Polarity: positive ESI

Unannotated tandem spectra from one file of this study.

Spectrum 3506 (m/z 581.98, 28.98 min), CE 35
strong (>30%): 563.95 569.98 572.70 575.75
medium (5-30%): 315.15 345.06 429.50 466.73 508.50 509.87 517.55 524.27 538.60 561.80 562.81 566.80 573.57
weak (<5%): 537.53

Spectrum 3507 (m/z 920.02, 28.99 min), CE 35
strong (>30%): 826.91 901.60 902.21 910.55
medium (5-30%): 577.38 578.59 748.57 779.58 780.46 798.27 801.33 827.63 846.49 847.31 854.85 855.78 858.32 911.48

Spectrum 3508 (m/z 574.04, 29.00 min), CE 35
strong (>30%): 562.06 564.32 564.97
medium (5-30%): 449.95 465.05 500.67 502.17 507.55 509.32 513.00 515.68 517.02 529.20 554.48 555.14 556.39 557.10 566.00

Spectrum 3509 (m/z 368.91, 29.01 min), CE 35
strong (>30%): 295.08 309.09 311.04 311.79 325.35 326.04 351.22 368.87
medium (5-30%): 238.99 249.98 252.16 268.55 294.09 299.18 312.85 350.19 352.09 359.79

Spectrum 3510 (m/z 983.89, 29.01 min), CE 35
strong (>30%): 965.81
medium (5-30%): 705.44 706.56 856.22 872.66 907.48 908.56 910.13 911.26 918.92 919.64 921.54 939.21 964.92 966.71 968.94 974.19
weak (<5%): 967.62

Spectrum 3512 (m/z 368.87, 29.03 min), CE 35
strong (>30%): 239.18 253.67 297.36 298.90 304.40 306.81 310.58 326.33 327.22 331.02 339.85 350.50 351.11 352.01 355.36 360.14 360.76 368.93

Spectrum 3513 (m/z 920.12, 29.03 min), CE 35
strong (>30%): 779.38 806.06 826.87 901.40 902.09 902.85 910.50 911.12
medium (5-30%): 577.44 578.27 749.08 757.64 780.49 827.56 847.93 855.02 856.07 905.46

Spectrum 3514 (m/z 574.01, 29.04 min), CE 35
strong (>30%): 515.86 561.78 562.54 564.54 565.59
medium (5-30%): 445.41 497.44 501.19 510.08 511.19 516.92 530.60 531.46 554.46 555.45 556.42 557.39 567.73

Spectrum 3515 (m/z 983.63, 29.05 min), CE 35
strong (>30%): 909.85 919.18 965.11 965.77
medium (5-30%): 705.71 853.58 855.19 872.20 873.07 900.85 901.53 907.65 910.67 920.04 921.51 922.45 966.45 968.96

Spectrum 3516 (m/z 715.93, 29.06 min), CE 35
strong (>30%): 651.21 697.42 698.27 706.68
medium (5-30%): 447.35 560.37 587.48 599.80 600.49 625.55 641.75 643.23 658.59 671.57 672.34 699.44 700.15 703.60

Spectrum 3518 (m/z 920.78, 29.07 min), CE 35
strong (>30%): 806.40
medium (5-30%): 677.31 827.39 901.98 903.00 911.35
weak (<5%): 579.67 669.49 678.35 757.93 765.57 828.05 842.13 847.86 849.61 854.48 858.80 876.57

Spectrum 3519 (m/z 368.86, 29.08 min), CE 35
strong (>30%): 253.00 259.02 290.84 297.20 304.88 309.20 326.82 342.70 351.11 352.08 359.70
medium (5-30%): 239.13 295.16 298.25 316.99 350.31 363.69 368.94

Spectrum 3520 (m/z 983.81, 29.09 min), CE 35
strong (>30%): 965.19 966.19
medium (5-30%): 705.58 706.51 855.86 890.50 891.79 907.58 910.12 918.76 919.68 921.91 967.58 968.97 974.81
weak (<5%): 803.81 869.70 911.32

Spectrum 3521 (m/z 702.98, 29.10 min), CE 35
strong (>30%): 575.27 684.43 685.44 686.32 693.78
medium (5-30%): 306.98 434.87 567.57 568.37 573.28 588.39 592.55 616.90 629.37 638.26 658.75 659.68 691.90

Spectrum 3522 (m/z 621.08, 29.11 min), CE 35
strong (>30%): 602.51 608.65 611.64
medium (5-30%): 355.11 373.16 436.36 456.27 492.68 544.39 550.44 551.83 552.48 556.29 558.73 576.38 577.56 603.46 612.66

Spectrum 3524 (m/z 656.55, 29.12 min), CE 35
strong (>30%): 528.13 529.01 533.99 591.49 638.31 639.16 644.14 646.86 647.50
medium (5-30%): 527.52 541.35 569.12 573.91 596.48 598.76 637.49 640.16 642.10

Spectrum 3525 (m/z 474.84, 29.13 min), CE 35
strong (>30%): 345.05 347.09 361.15 387.80 401.77 410.83 417.39 431.16 446.98 456.30 457.31 465.37 466.40 474.78
medium (5-30%): 383.01 400.90 419.31 428.74

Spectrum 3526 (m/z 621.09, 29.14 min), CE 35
strong (>30%): 556.38 602.49 603.35 611.39 612.15
medium (5-30%): 321.26 355.16 490.81 493.16 506.52 540.67 552.21 559.58 561.26 578.06 604.37 608.50 613.03

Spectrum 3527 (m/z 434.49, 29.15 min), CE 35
strong (>30%): 306.97 390.31 417.31 425.04
medium (5-30%): 270.60 329.34 355.27 362.02 369.90 370.88 378.53 391.22 392.59 406.10 416.28 423.50 425.80 434.10

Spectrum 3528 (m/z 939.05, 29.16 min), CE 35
strong (>30%): 824.79 856.53 865.62 920.50 921.24
medium (5-30%): 783.24 808.09 822.85 826.58 847.49 858.86 871.78 873.50 874.54 875.55 877.23 922.31 929.73

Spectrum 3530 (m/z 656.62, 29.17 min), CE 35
strong (>30%): 533.89 638.42 639.34 646.84 647.57
medium (5-30%): 473.38 506.05 527.86 534.99 565.27 578.66 581.97 587.60 594.59 612.61 641.37 643.85 644.82

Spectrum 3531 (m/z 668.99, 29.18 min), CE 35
strong (>30%): 519.04 595.70 604.35 625.31 650.43 651.24 656.28 656.93 659.38 660.00
medium (5-30%): 540.35 600.23 605.40 607.35 609.36 611.55 652.37 660.68

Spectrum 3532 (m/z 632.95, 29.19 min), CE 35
strong (>30%): 614.54 615.35 623.33 624.10
medium (5-30%): 367.06 498.70 502.98 504.16 518.46 563.90 567.73 568.43 569.20 570.43 588.38 590.55 620.59 622.48

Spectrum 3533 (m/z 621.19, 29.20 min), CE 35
strong (>30%): 552.15 556.46 602.50 603.27 608.50 611.40 612.08
medium (5-30%): 436.31 493.25 543.19 549.10 550.30 559.64 561.30 576.37 577.52 580.70 604.43

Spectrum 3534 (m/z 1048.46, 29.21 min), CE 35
strong (>30%): 1030.00 1030.70 1031.76
medium (5-30%): 557.64 741.07 817.72 870.60 901.38 932.16 933.78 935.69 965.90 973.51 975.74 976.73 978.54 982.69 983.97

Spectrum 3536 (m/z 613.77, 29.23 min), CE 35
strong (>30%): 551.47
medium (5-30%): 543.69 545.67 572.30 604.33
weak (<5%): 485.41 486.30 552.20 595.92 605.02

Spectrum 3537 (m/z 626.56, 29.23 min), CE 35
strong (>30%): 498.29 548.38 557.44 582.56 584.55 608.33 609.37 610.67 614.06 616.88 617.58
medium (5-30%): 542.03 553.34 561.96 567.24 569.89 583.61 618.47

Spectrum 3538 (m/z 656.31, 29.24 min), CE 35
strong (>30%): 534.04 637.49 638.34 646.77 647.57
medium (5-30%): 478.24 528.31 541.60 575.67 578.83 581.94 587.42 590.87 591.85 613.09 639.07 643.68 644.47

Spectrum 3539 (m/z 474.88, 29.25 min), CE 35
strong (>30%): 345.00 360.88 361.85 388.00 401.14 410.83 431.07 446.95 456.45 457.24 465.57 466.30
medium (5-30%): 324.81 346.15 347.16 416.97 429.61 467.02

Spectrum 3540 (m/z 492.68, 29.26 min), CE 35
strong (>30%): 364.05 378.43 474.19 475.18 483.64 484.39
medium (5-30%): 317.20 365.29 404.10 417.83 419.24 422.19 432.05 434.73 435.73 437.32 448.01 449.23

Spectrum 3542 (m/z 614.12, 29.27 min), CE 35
strong (>30%): 543.75 551.80
weak (<5%): 546.00 604.51

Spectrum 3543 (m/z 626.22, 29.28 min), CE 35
strong (>30%): 607.44 608.50 616.68
medium (5-30%): 344.18 345.24 346.34 433.35 448.39 476.07 548.00 556.47 581.42 583.13 609.38 610.94 613.59 614.48 617.71

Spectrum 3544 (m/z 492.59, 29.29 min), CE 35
strong (>30%): 378.37 474.41 483.14 484.20
medium (5-30%): 347.11 364.23 401.97 409.49 418.23 427.23 429.47 435.33 436.06 448.13 463.98 475.19 476.25 477.51

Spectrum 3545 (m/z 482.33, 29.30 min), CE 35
strong (>30%): 296.96 353.99 371.38 464.38 465.19 468.44 473.06 473.85
medium (5-30%): 353.25 372.22 416.13 417.91 422.38 425.32 427.23 437.85 439.78 467.57

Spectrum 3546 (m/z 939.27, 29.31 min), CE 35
strong (>30%): 825.01 920.89
medium (5-30%): 810.64 820.93 825.78 852.01 856.42 861.83 865.64 866.59 868.66 873.16 874.81 877.57 896.47 921.60 924.29 929.81

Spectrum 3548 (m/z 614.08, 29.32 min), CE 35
strong (>30%): 543.75 551.80
medium (5-30%): 545.99
weak (<5%): 572.29 595.72 604.35

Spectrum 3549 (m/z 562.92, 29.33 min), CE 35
strong (>30%): 501.65 553.70
medium (5-30%): 317.26 395.21 452.84 493.13 545.06 554.54
weak (<5%): 198.10 203.97 428.42 444.22 445.34 489.64 498.45 520.50 551.08

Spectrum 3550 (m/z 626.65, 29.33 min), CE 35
strong (>30%): 553.68 608.41 617.28 618.11
medium (5-30%): 471.40 498.24 499.07 515.83 548.45 552.75 556.04 557.27 559.11 562.32 581.37 582.31 609.51 614.20

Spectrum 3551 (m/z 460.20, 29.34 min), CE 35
strong (>30%): 345.91 387.61 391.73 393.73 399.17 441.75 442.47 443.38 448.64 450.79 451.90
medium (5-30%): 313.29 333.10 384.68 400.80 403.60 431.67 446.11

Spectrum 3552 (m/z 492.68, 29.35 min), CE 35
strong (>30%): 363.97 378.19 428.09 448.08 449.18 474.03 475.14 483.41 484.30
medium (5-30%): 307.23 317.40 378.90 400.94 418.00 419.08 421.64 435.00 492.84

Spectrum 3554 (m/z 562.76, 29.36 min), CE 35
strong (>30%): 553.78
medium (5-30%): 501.73 544.58 545.18 550.74 554.49
weak (<5%): 413.12 435.04 444.92 452.95 471.24 480.42 488.06 490.03 493.36 496.18 498.43 517.95

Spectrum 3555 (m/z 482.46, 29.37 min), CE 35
strong (>30%): 296.77 353.83 464.35 470.48 473.39
medium (5-30%): 314.63 367.90 371.22 371.84 416.36 417.67 424.64 426.82 437.95 465.16 467.14 472.67 474.07

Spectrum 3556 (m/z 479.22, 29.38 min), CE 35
strong (>30%): 351.00 391.03 396.78 461.36 466.93 469.62 470.31 473.19
medium (5-30%): 348.88 365.45 369.06 434.29 435.19 436.38 459.66 460.56 462.30 465.54

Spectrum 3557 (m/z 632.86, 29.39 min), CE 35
strong (>30%): 614.37 615.08 620.69 623.13 624.06
medium (5-30%): 268.12 367.33 503.98 505.04 523.10 558.97 563.24 564.21 567.85 569.20 572.30 589.25 590.26

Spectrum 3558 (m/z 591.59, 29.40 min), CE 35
strong (>30%): 573.30 574.18 582.21 583.04
medium (5-30%): 427.32 463.23 519.13 527.24 529.88 531.05 533.58 534.69 547.10 547.98 549.88 550.62 579.28 580.00

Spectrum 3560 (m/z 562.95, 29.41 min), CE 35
strong (>30%): 501.67 553.87
medium (5-30%): 317.24 395.35 452.83 489.90 544.76 545.40 554.59
weak (<5%): 412.94 428.36 434.85 444.00 493.14 498.51 505.56 547.64 551.09

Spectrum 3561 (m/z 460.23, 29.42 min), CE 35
strong (>30%): 310.18 393.48 403.46 415.01 442.15 443.23 450.74 451.73 460.25
medium (5-30%): 311.19 332.51 333.47 346.05 366.97 384.91 385.91 419.47 432.16

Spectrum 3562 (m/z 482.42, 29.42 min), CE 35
strong (>30%): 296.85 353.97 371.87 464.17 473.10 474.04
medium (5-30%): 370.94 417.30 418.26 421.82 425.32 437.69 438.56 439.43 465.12 467.19 469.95 470.93

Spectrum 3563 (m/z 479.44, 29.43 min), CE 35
strong (>30%): 350.96 405.09 421.17 435.13 461.08 462.13 463.47 467.73 470.10 470.88
medium (5-30%): 329.04 345.07 368.71 372.72 407.17 421.99 473.03 479.79

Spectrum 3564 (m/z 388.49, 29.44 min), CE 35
strong (>30%): 257.90 260.80 325.01 331.93 344.86 370.12 371.18 379.38 380.06
medium (5-30%): 260.01 299.28 312.67 314.98 331.03 332.81 343.82 360.95 378.54

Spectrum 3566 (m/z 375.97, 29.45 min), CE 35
strong (>30%): 226.16 244.00 248.01 301.04 307.25 308.19 311.15 312.09 315.15 318.15 319.16 320.94 331.12 348.95 358.36 360.85 366.21 366.96

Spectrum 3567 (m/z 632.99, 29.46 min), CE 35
strong (>30%): 505.14 590.42 615.23 621.34 623.62
medium (5-30%): 503.00 557.15 562.88 564.10 568.62 570.46 572.51 574.37 588.24 614.32 616.11 620.58 624.58

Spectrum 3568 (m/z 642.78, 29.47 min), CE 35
strong (>30%): 567.98 599.27 624.27 625.12 633.18 634.05
medium (5-30%): 514.24 515.01 532.57 550.32 569.14 573.49 578.14 579.03 598.08 625.99 627.78 630.45

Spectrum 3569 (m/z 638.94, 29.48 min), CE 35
strong (>30%): 574.96 594.42 595.75 620.20 620.92 621.57 626.58 629.38 630.19
medium (5-30%): 511.14 516.42 561.39 565.27 569.85 570.71 580.74 622.75 624.66

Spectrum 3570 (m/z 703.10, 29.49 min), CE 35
strong (>30%): 307.02 434.86 575.23 638.70 684.62 685.45 686.43 693.82 694.51
medium (5-30%): 558.15 568.36 574.56 588.22 610.02 629.79 639.77 659.57 688.46

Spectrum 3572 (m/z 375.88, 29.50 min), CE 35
strong (>30%): 225.88 306.99 310.93 315.00
medium (5-30%): 223.96 224.82 248.95 255.78 269.98 308.17 312.10 318.27 328.85 346.78 357.21 358.24 363.43 366.73

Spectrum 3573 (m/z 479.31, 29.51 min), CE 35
strong (>30%): 279.21 307.09 344.96 404.89 407.10 417.64 421.76 422.38 435.01 461.26 470.09 470.97 472.74
medium (5-30%): 351.15 369.43 387.12 414.92 462.26

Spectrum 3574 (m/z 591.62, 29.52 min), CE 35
strong (>30%): 582.69
medium (5-30%): 428.10 441.92 463.20 520.21 530.17 531.22 534.09 547.18 548.89 550.13 550.82 573.48 574.40 579.51 581.78 583.57 591.80

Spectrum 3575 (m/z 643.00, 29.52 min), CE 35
strong (>30%): 601.76
medium (5-30%): 385.37 467.41 510.45 559.53 567.28 569.75 572.82 574.18 579.07 582.54 598.07 600.21 624.69 625.67 630.28 633.87 634.75

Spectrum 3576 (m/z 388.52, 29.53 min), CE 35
strong (>30%): 242.93 257.99 260.06 298.23 315.05 325.17 329.17 331.41 333.01 343.34 344.24 345.07 360.06 370.51 371.28 374.11 379.17 380.41

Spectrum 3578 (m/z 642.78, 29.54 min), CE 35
strong (>30%): 600.23 624.23 625.26 633.11 634.08
medium (5-30%): 492.89 514.47 515.16 567.33 568.02 574.66 578.19 578.98 580.73 584.98 601.79 627.44 630.30

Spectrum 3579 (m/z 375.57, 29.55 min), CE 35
strong (>30%): 307.04 311.07 346.68
medium (5-30%): 224.00 237.88 247.10 248.98 283.15 301.04 312.21 314.94 330.15 331.00 332.03 357.06 357.93 363.73 369.22

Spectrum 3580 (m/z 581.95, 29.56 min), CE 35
strong (>30%): 569.76 572.60
medium (5-30%): 345.33 508.56 517.32 538.56 563.81 573.53 575.83
weak (<5%): 453.58 457.24 509.62 514.95 520.42 524.11 561.76 562.82 564.67

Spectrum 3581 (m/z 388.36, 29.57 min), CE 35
strong (>30%): 242.84 258.03 260.14 325.09 330.87 331.90 332.95 343.70 344.94 345.96 359.95 361.00 370.27 371.30 376.34 378.88 380.05
medium (5-30%): 317.09

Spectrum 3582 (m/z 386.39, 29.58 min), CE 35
strong (>30%): 257.00 322.21 326.22 343.01 368.12 369.28 376.71
medium (5-30%): 243.07 258.01 259.02 268.98 274.74 313.97 330.90 342.01 345.75 373.99 377.68

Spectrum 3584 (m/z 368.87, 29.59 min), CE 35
strong (>30%): 242.00 294.99 296.16 308.81 310.18 311.10 326.20 351.16 351.80 359.20 368.93
medium (5-30%): 239.10 240.98 307.52 312.00 340.99 350.23 354.38

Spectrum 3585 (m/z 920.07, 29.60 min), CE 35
strong (>30%): 855.98 901.60 902.72 910.62
medium (5-30%): 577.56 713.83 748.94 779.54 780.50 791.42 801.31 804.06 805.70 846.58 851.69 858.98 879.86 904.84

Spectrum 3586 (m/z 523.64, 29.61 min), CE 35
strong (>30%): 414.68 505.78
medium (5-30%): 226.09 344.26 379.71 380.32 390.13 458.92 504.78 506.59 514.03 515.12
weak (<5%): 243.74 368.25 396.10 405.75 449.77 465.29

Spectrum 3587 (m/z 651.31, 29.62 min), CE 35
strong (>30%): 360.10 633.57 634.47
medium (5-30%): 257.11 290.94 326.18 342.23 344.22 363.27 378.04 459.22 606.36 607.45 609.62 632.84 641.78 642.39 643.21

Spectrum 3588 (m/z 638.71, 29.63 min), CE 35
strong (>30%): 568.35 570.13 620.30 621.39 626.18 629.33 630.00
medium (5-30%): 510.15 511.21 515.62 528.99 561.06 562.39 565.02 574.02 575.16 578.18 595.38

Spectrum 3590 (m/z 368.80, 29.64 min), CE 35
strong (>30%): 240.73 294.98 296.42 310.70 312.00 323.03 326.30 340.82 350.13 351.08 351.93 359.79 368.86
medium (5-30%): 297.30 305.02 324.43 325.18 327.05

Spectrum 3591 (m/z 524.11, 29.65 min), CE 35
strong (>30%): 414.58 415.33 506.41 515.27
medium (5-30%): 226.16 380.85 390.23 392.08 396.48 405.74 453.23 479.05 480.05 505.12 505.75 509.12 514.52 515.89

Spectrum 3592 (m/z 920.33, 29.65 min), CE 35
strong (>30%): 806.21 826.64 827.86 846.56 854.45 855.24 856.01 901.76 902.47 911.27
medium (5-30%): 541.93 750.38 780.51 838.22 847.70 853.37 903.17 910.47

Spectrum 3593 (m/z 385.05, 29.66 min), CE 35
strong (>30%): 255.90 257.08 274.67 311.12 321.02 329.02 365.97 367.00 368.20 375.69 378.41 384.95
medium (5-30%): 234.09 249.08 310.44 312.89 338.52 370.37
